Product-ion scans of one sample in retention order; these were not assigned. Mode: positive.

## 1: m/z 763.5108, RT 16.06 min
- 681.8906|100.0%
- 683.3561|88.9%
- 761.4677|64.6%
- 593.9615|56.5%
- 695.3969|54.7%
- 683.0233|41.6%
- 684.4594|33.9%
- 413.0530|33.6%
- 593.3652|32.3%
- 659.3971|31.4%
- 743.5862|25.9%
- 682.3553|24.1%
- 424.2098|23.7%
- 482.2719|22.6%
- 569.2108|21.4%
- 706.2089|21.1%
- 745.4279|19.6%
- 578.0850|19.2%
- 709.4272|16.7%
- 718.6784|15.7%
- 682.8392|15.6%
- 625.2304|14.3%
- 711.6675|13.1%
- 575.2706|12.4%
- 697.3022|12.2%
- 717.3043|10.1%
- 483.2701|10.1%
- 763.5081|6.6%
- 638.2733|5.5%
- 681.2646|4.2%
- 306.2917|3.6%

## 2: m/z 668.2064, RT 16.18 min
- 587.2959|100.0%
- 586.3773|34.4%
- 588.3337|20.6%
- 386.1480|3.2%

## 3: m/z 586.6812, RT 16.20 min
- 530.2360|100.0%
- 474.1189|44.9%
- 475.1402|30.7%
- 531.2015|26.1%
- 439.1781|3.1%

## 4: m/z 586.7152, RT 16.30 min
- 530.2173|100.0%
- 531.0873|26.2%
- 474.0867|21.0%
- 476.3030|15.3%
- 475.0550|14.1%
- 530.7676|13.0%
- 532.1696|10.6%
- 531.3054|9.8%
- 378.2099|8.5%
- 475.2677|5.2%
- 519.9280|3.7%
- 474.3133|3.5%

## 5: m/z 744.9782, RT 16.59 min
- 665.4272|100.0%
- 664.3091|86.8%
- 666.3396|79.4%
- 573.2094|72.5%
- 720.8032|58.9%
- 552.2832|54.2%
- 608.2218|51.0%
- 725.3969|46.9%
- 699.3094|43.8%
- 461.2849|38.4%
- 489.3053|36.6%
- 464.2721|35.7%
- 662.1780|33.4%
- 680.3043|30.9%
- 726.3049|30.1%
- 631.2405|29.6%
- 663.2319|29.3%
- 601.3349|25.4%
- 516.0535|23.3%
- 726.5588|23.0%
- 489.1164|22.2%
- 661.6159|21.9%
- 711.6152|20.5%
- 571.3651|19.8%
- 662.4044|18.2%
- 319.1466|16.8%
- 392.1169|16.4%
- 665.1213|14.5%
- 664.7546|14.3%
- 743.3943|13.1%
- 599.3661|11.2%
- 462.2704|11.1%
- 666.5625|10.8%
- 664.5710|10.2%
- 501.4238|9.2%
- 340.9261|8.9%

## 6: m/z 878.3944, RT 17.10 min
- 597.3647|100.0%
- 621.3978|100.0%
- 623.4373|59.6%
- 599.4393|53.9%
- 598.4245|46.8%
- 622.3981|44.2%
- 595.3914|30.0%
- 596.3174|15.8%
- 600.3515|14.3%
- 601.3618|12.6%
- 620.3820|9.1%
- 566.3032|8.1%
- 858.5866|8.0%
- 573.2606|7.6%
- 794.4156|6.9%
- 575.3251|6.7%
- 539.2484|6.2%
- 749.5470|6.2%
- 522.3655|5.4%
- 625.4890|5.1%
- 448.8666|5.1%
- 624.4421|4.9%
- 781.8354|4.7%
- 381.0530|4.6%
- 557.3344|4.4%
- 399.1156|4.4%
- 575.4900|4.2%
- 575.7772|4.2%
- 583.2527|4.1%
- 357.1467|4.0%
- 515.4312|4.0%
- 624.1783|3.7%
- 695.5842|3.7%
- 805.6472|3.7%
- 305.2116|3.7%
- 760.9602|3.6%

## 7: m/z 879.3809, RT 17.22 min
- 598.3326|100.0%
- 597.4445|82.0%
- 595.3941|61.4%
- 862.2098|49.2%
- 859.5869|42.2%
- 281.0842|40.7%
- 599.4406|37.2%
- 679.1493|33.0%
- 767.5347|31.1%
- 624.4446|29.7%
- 599.1821|25.7%
- 522.1794|24.5%
- 603.4034|24.3%
- 504.1467|22.8%
- 782.6790|22.8%
- 797.8350|22.5%
- 769.4936|21.7%
- 541.1489|21.1%
- 788.1489|21.1%
- 859.7440|21.0%
- 622.3665|20.9%
- 523.2812|19.5%
- 861.2173|19.1%
- 600.5064|17.6%
- 684.5214|17.1%
- 621.5535|17.0%
- 815.3667|16.2%
- 817.4451|15.7%
- 572.3340|15.7%
- 623.4289|15.5%
- 770.3965|15.2%
- 613.5085|15.2%
- 293.9910|14.7%
- 619.5220|14.6%
- 358.9283|14.5%
- 332.1180|14.4%

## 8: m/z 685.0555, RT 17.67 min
- 666.6149|100.0%
- 667.5271|41.7%
- 668.6019|15.0%
- 649.6614|9.4%
- 630.4294|8.6%
- 282.1666|7.8%
- 648.6647|5.8%
- 668.3784|5.1%
- 648.3926|3.3%
- 621.1129|3.3%

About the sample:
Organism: Fungi
Instrument: amaZon X
Preparation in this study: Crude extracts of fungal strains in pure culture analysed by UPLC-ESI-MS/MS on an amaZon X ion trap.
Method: UPLC-ESI-MS/MS, amaZon X
Setting: root endosphere isolate
Material: crude extract of pure fungal culture
Project: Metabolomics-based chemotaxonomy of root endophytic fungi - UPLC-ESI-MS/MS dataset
